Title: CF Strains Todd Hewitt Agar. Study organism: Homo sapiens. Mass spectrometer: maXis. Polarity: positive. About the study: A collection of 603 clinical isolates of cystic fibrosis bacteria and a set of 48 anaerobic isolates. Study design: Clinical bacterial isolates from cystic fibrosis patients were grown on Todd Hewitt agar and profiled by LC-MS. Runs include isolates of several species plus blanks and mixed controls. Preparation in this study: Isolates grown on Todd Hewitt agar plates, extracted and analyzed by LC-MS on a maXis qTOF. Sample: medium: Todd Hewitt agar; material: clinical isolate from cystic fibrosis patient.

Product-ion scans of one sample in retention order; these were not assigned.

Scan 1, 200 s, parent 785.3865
strong (>30%): 785.3828 417.2174 369.1759
medium (5-30%): 710.3535 472.2388 711.3630 229.1018 189.1214 597.2680 244.1330

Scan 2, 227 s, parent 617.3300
strong (>30%): 341.1841 316.1869 617.3309 244.1288
medium (5-30%): 183.1489 317.1891 293.1616 211.1436 391.1606 512.2894

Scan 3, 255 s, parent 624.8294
strong (>30%): 217.0805 230.1126 116.0704 344.1828 457.2377 229.1579 272.1564 201.1214 429.2212 212.1026

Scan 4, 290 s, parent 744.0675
strong (>30%): 200.1385
medium (5-30%): 344.1815 228.1350 467.7733 229.1371 666.3525 183.1069 433.2456 325.1879 227.1343

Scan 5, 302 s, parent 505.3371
strong (>30%): 505.3349
medium (5-30%): 274.1091 116.0738 152.0570 115.0921 287.1457 118.0863 183.1520 502.7449 324.9834

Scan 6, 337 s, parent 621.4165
strong (>30%): 621.4180
medium (5-30%): 169.0145 297.9162 245.1323 492.0569 477.8587 510.9747 137.0825 417.2864 231.0998

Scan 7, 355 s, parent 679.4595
strong (>30%): 679.4563
medium (5-30%): 173.9604 358.9995 140.0707 131.0044 399.0377 514.8280 519.0223 392.6541 614.9900

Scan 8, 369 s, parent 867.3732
strong (>30%): 453.1685
medium (5-30%): 454.1707 455.1708

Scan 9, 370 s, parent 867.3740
strong (>30%): 453.1685
medium (5-30%): 454.1693 455.1687 437.1905 456.1607
weak (<5%): 120.0822 320.0891 662.1843 626.0892

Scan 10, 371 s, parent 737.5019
strong (>30%): 737.5005 437.1951
medium (5-30%): 242.1974 413.2506 445.2362 644.0433 185.1608 333.1732 392.1474 355.2327

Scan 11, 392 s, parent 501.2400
strong (>30%): 335.1529 353.1643 409.1889
medium (5-30%): 317.1397 355.1660 318.1414 410.1854 336.1570 354.1730 335.6596

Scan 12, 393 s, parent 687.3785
strong (>30%): 409.1920 410.1991 353.1617
medium (5-30%): 336.1594 335.1524 413.2682 494.5415 236.0461 510.2475 504.3463

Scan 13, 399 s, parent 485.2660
strong (>30%): 445.2339
medium (5-30%): 325.2700 428.2271 446.2296 427.2207 201.1258 379.0356 151.0047 124.1127 256.9623

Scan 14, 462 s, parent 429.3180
strong (>30%): 429.3174
medium (5-30%): 96.0897 135.0103 405.8458 206.9238 181.2350 375.0210 252.9912 140.1086 241.1031

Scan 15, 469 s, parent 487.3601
strong (>30%): 487.3617
medium (5-30%): 274.8935 144.0922 98.9204 131.0049 184.1318 147.0808 348.1425 149.1032 397.2543

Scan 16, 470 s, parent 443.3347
strong (>30%): 443.3326
medium (5-30%): 341.3201 440.4039 283.2653 284.2662 304.1281 98.9913 124.1348 305.1725 270.9651

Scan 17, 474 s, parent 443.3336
strong (>30%): 443.3308
medium (5-30%): 138.0992 340.3224 309.2245 102.0988 84.0814 161.1333 253.9563 168.9810 131.0137

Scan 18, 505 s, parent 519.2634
strong (>30%): 519.2619
medium (5-30%): 363.1669 325.2031 199.0904 303.6717 154.0051 341.8585 517.3099 80.9525 172.9742

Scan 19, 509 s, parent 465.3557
strong (>30%): 465.3556 368.3526
medium (5-30%): 311.2938 353.2267 354.2417 328.3232 202.1762 250.9185 302.0764 312.2958

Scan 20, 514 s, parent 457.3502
strong (>30%): 457.3491
medium (5-30%): 166.9176 204.0855 69.0518 183.1402 337.0996 161.8458 243.1385 295.2214 176.0676

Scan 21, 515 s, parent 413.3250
strong (>30%): 413.3250
medium (5-30%): 94.0662 111.1199 183.0704 138.0645 95.0889 327.0788 219.1350 167.1028 268.0851

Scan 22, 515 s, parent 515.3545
strong (>30%): 515.3544
medium (5-30%): 162.0484 239.1443 340.2058 455.2372 273.2708 493.3448 266.1441 304.1910 471.2946

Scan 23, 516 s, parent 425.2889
strong (>30%): 425.2888
weak (<5%): 184.8834 243.2350 135.1255 162.0712 386.1634 95.0579 84.0798 95.0870 233.0902

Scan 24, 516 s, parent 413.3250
strong (>30%): 413.3231
medium (5-30%): 172.0627 140.0688 275.0187 371.1561 225.0423 242.1604 301.1511 266.0729 102.0528

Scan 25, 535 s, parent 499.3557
strong (>30%): 499.3602
medium (5-30%): 335.2212 336.2269 226.1316 242.8471 388.2358 168.0755 117.9589 497.3526 256.1756

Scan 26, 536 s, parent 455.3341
strong (>30%): 455.3359
medium (5-30%): 260.8138 385.3046 371.1629 250.2075 342.2111 266.0795 221.0345 313.2128 355.2107

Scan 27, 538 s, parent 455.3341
strong (>30%): 455.3341
medium (5-30%): 413.3088 336.2060 175.1821 225.0151 189.1639 301.1231 439.3577 245.1140 233.1991

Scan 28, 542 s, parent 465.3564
strong (>30%): 465.3538
medium (5-30%): 353.2274 368.3567 277.1722 149.1031 192.1091 317.2820 157.0840 296.1511 249.1643

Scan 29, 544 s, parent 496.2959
strong (>30%): 496.2953
medium (5-30%): 483.4818 139.0495 126.9771 493.3181 157.0964 368.3413 243.9080 295.1645 87.0474

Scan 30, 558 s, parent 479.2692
strong (>30%): 479.2686
medium (5-30%): 95.0889 184.0049 131.0527 184.8851 151.8783 124.0929 381.3150 285.8103 366.2043

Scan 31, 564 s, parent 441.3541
strong (>30%): 441.3551
medium (5-30%): 399.2331 125.0201 247.2411 123.0828 184.8926 425.3456 191.1485 242.2806 325.1877

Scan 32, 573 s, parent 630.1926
strong (>30%): 355.0682 223.0624 285.0091 299.0628
medium (5-30%): 371.0981 357.0724 167.0534 225.0653 356.0679 301.0551

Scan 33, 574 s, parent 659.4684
strong (>30%): 495.2645 551.3271 607.3902 439.2035 659.4644
medium (5-30%): 496.2677 551.3867 284.8094 175.0716 552.3320

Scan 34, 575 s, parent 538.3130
strong (>30%): 538.3116
medium (5-30%): 282.2740 361.1807 326.1636 497.2243 523.8716 281.2890 284.3332 299.3079 371.1622

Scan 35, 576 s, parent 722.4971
strong (>30%): 685.4346
medium (5-30%): 686.4398 607.3906 663.4556 552.3242 608.3948 578.5161 551.3311 577.5179
weak (<5%): 495.2609

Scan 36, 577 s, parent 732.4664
strong (>30%): 687.4430 732.4640 688.4455
medium (5-30%): 260.1701 672.4368 589.5280 689.4249 730.4462 369.2461 590.5273

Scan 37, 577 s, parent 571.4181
strong (>30%): 571.4197
medium (5-30%): 172.0938 133.0886 337.2714 284.2697 89.0582 390.2285 527.3583 363.2605 409.2050

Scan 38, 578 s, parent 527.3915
strong (>30%): 527.3918
medium (5-30%): 123.1135 141.1669 239.1622 274.1779 525.4190 184.8879 456.3438 74.0483 132.0990

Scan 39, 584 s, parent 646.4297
strong (>30%): 646.4305
medium (5-30%): 586.4131 280.1540 262.1420 644.4091 298.1681 587.4083 526.3807 474.2847 532.2896

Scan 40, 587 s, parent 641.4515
strong (>30%): 477.3216 641.4507
medium (5-30%): 478.3261 335.1989 317.1867 414.2807 336.1990 475.3512 469.3081 461.7254

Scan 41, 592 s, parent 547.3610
strong (>30%): 413.2648 157.0845 414.2690
medium (5-30%): 158.0894 301.1461 545.3591 143.1368 161.1310 417.9333 109.0425

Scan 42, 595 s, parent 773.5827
strong (>30%): 773.5834
medium (5-30%): 755.7076 505.3197 118.0927 223.0363 255.1552 265.1587 663.4785 438.2039 445.0089

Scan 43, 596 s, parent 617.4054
strong (>30%): 617.4142 215.1608 591.3185 573.3680 615.4465 429.4056 131.9186
medium (5-30%): 411.2620 541.6044 233.1777

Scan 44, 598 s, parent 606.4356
strong (>30%): 276.1593 258.1483 336.1820 235.1379 322.1645 606.4321
medium (5-30%): 435.2906 323.1702 434.2898 217.1235

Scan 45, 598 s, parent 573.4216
strong (>30%): 573.4188
medium (5-30%): 247.1084 221.0435 462.2941 177.0584 161.0602 276.1502 461.2994 340.2604 201.1568

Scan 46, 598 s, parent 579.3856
strong (>30%): 579.3854
medium (5-30%): 577.3732 246.1951 467.2661 361.0071 465.2489 129.0530 409.1880 87.0436 151.0390

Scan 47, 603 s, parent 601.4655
strong (>30%): 601.4684
medium (5-30%): 181.9556 89.0600 175.0294 598.8836 226.9514 599.3994 132.9870 463.3608 395.2628

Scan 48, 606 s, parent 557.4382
strong (>30%): 557.4393
medium (5-30%): 233.2568 555.8257 555.3854 335.9508 359.0756 410.2228 527.3899 436.4124 200.0868

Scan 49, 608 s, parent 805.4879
strong (>30%): 415.1753 471.2350 527.2982 528.3127 416.1802
medium (5-30%): 186.1220 472.2412 584.3669 676.3391 731.4247

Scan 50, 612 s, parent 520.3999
strong (>30%): 250.1435 520.4001 408.2712 296.1475 191.1074 278.1399
medium (5-30%): 251.1507 133.1040 190.1234 517.2937

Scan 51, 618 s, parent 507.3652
strong (>30%): 507.3633 505.3399
medium (5-30%): 393.2220 371.1623 504.2835 395.2391 465.3096 355.2956 259.1846 175.0317

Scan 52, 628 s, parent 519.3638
strong (>30%): 519.3653 517.3436 407.2342 479.3296
medium (5-30%): 184.8902 517.4197 307.1113 140.9074 192.8949 251.1542

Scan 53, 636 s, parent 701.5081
strong (>30%): 701.5094 459.3144 699.4531 429.3024 564.4951 99.0820 307.2153
medium (5-30%): 157.1287 233.2301 356.7148

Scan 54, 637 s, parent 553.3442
strong (>30%): 497.2803 550.6313 498.2838 218.9206
medium (5-30%): 499.2912 553.3383 180.0893 215.1428 551.6340 87.0476

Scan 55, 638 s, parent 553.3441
strong (>30%): 497.2819 553.3414 550.6271 551.3684 551.6345
medium (5-30%): 175.0325 498.2846 342.7767 176.0659 300.8167

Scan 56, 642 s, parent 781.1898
strong (>30%): 781.1924
medium (5-30%): 355.1291 299.0571 359.0308 361.0267 429.0876 305.1602 147.0716 371.1025 331.2505

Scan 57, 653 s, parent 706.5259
strong (>30%): 706.5284
medium (5-30%): 563.5062 594.3981 595.3996 226.9593 230.9797 203.1385 306.1302 307.1350 436.2722

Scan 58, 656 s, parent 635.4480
strong (>30%): 635.4472 633.4329
medium (5-30%): 523.3265 522.3095 632.4004 521.3077 411.2054 409.1762 365.9791 354.2735

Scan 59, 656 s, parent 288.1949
strong (>30%): 288.1918
medium (5-30%): 175.0669 286.1810 186.0533 176.0664 142.0517 146.0635 149.0810 214.1488 115.0792

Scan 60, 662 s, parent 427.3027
strong (>30%): 427.3014 90.9791
medium (5-30%): 371.1689 425.3538 425.2919 226.9491 231.0972 425.2145 175.0322 252.8680

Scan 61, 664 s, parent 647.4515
strong (>30%): 647.4514 229.0704 211.0654
medium (5-30%): 286.1441 434.2971 175.0359 645.5380 304.1548 149.0634 535.3348

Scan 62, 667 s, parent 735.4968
strong (>30%): 735.4987 239.0936 733.4877
medium (5-30%): 257.1053 226.9505 623.3773 731.5523 118.0948 240.0984 733.4348

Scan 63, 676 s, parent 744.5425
strong (>30%): 744.5417
medium (5-30%): 742.5231 269.1024 684.5201 308.1526 630.3983 685.5211 686.5380 633.4231 309.1554

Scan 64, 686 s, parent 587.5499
strong (>30%): 587.5472 216.9213
medium (5-30%): 176.0646 158.9616 347.2818 131.1595 351.2235 134.0161 217.0827 267.1014

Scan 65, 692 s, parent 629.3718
strong (>30%): 629.3762
medium (5-30%): 516.8710 176.0650 226.9531 184.8988 382.2670 162.1194 354.9560 562.3700 218.2211

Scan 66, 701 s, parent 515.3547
strong (>30%): 515.3569 176.0639
medium (5-30%): 164.9209 133.0839 158.9662 357.2335 120.9861 175.0424 427.2763 184.8872

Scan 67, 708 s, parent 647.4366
strong (>30%): 608.4228 609.4255
medium (5-30%): 647.4310 610.4224 645.4547 605.4876 645.5098
weak (<5%): 286.9857 417.1594

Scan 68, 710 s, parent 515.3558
strong (>30%): 515.3594
medium (5-30%): 446.8654 176.0765 248.1143 303.3007 477.3690 158.9633 512.4825 88.0780 137.1038

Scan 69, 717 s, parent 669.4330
strong (>30%): 669.4373
medium (5-30%): 226.9494 666.8336 227.9577 135.0068 219.1690 485.8860 666.5784 175.0339 320.8594

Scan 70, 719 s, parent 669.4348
strong (>30%): 669.4381
medium (5-30%): 530.3702 226.9494 531.3764 312.3496 458.1749 667.5535 311.2895 80.9501 158.9677

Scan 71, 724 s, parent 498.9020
strong (>30%): 226.9518 158.9657
medium (5-30%): 162.0488 252.8804 497.3777 362.9209 496.5066 138.1746 194.0266 429.0286

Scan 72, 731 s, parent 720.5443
strong (>30%): 720.5443 312.0431 497.2803
medium (5-30%): 226.9525 608.4188 216.9206 98.9367 397.8270 586.4349 165.0925

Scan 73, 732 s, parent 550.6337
strong (>30%): 550.6298
medium (5-30%): 415.9346 548.3235 281.0062 346.0443 547.3394 210.0251 216.9254 247.9779 344.8719

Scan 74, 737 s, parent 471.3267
strong (>30%): 471.3288
medium (5-30%): 260.1105 97.0664 335.9762 469.3941 135.0010 109.0984 468.3809 148.0367 184.8869

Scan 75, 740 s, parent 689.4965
strong (>30%): 689.4943 505.3422 577.3813
medium (5-30%): 226.9524 686.4542 175.9570 687.5470 200.9607 244.8501 158.9635

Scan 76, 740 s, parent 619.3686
strong (>30%): 619.3665
medium (5-30%): 515.3268 217.0774 573.3537 172.0342 298.0375 617.3995 485.1277 528.3825 574.3726

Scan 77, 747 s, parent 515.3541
strong (>30%): 515.3508 176.0659
medium (5-30%): 175.0369 469.3096 135.0026 226.9475 210.0492 252.8726 139.8144 216.9299

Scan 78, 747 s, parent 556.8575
strong (>30%): 226.9513 216.9226 218.9239 554.6003 134.0228 364.9792 284.0009 343.4022 371.4333 176.0669

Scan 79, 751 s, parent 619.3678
strong (>30%): 619.3670
medium (5-30%): 158.9610 617.4196 226.9701 102.0670 177.0689 384.9811 279.0989 283.0148 339.3416

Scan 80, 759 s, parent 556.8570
strong (>30%): 216.9213 554.4224 245.0691 226.9568 218.9189 106.9677 132.1030 253.2714 531.8247 218.0755

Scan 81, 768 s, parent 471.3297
strong (>30%): 471.3267
medium (5-30%): 135.0007 181.0854 468.4504 340.2204 266.9814 371.1624 213.8935 414.9919 469.4706

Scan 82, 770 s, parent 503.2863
strong (>30%): 503.2870
medium (5-30%): 162.0536 457.2814 184.8901 501.3833 163.1112 432.2556 458.2851 226.9529 500.3594

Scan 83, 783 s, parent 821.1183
strong (>30%): 685.1924
medium (5-30%): 686.1913 687.1989 684.1819 155.0739 688.3004
weak (<5%): 158.0722 669.4352 156.0865 683.0678

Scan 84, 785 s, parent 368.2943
strong (>30%): 368.2955
medium (5-30%): 170.0906 212.0391 329.0221 325.2045 299.0191 324.2081 313.2202

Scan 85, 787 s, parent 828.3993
strong (>30%): 166.0704
medium (5-30%): 685.3116 124.0673 163.0791 420.8111 167.0848 377.7435 166.0344 628.0248 167.0670

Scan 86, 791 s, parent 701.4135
strong (>30%): 226.9523 701.4143
medium (5-30%): 158.9645 563.5039 362.9278 430.9144 200.9529 698.9542 669.9221 369.6784

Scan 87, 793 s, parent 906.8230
strong (>30%): 242.2845 430.9082 226.9506
medium (5-30%): 362.9272 498.9029 566.8899 158.9650 247.1648 634.8702 243.2870
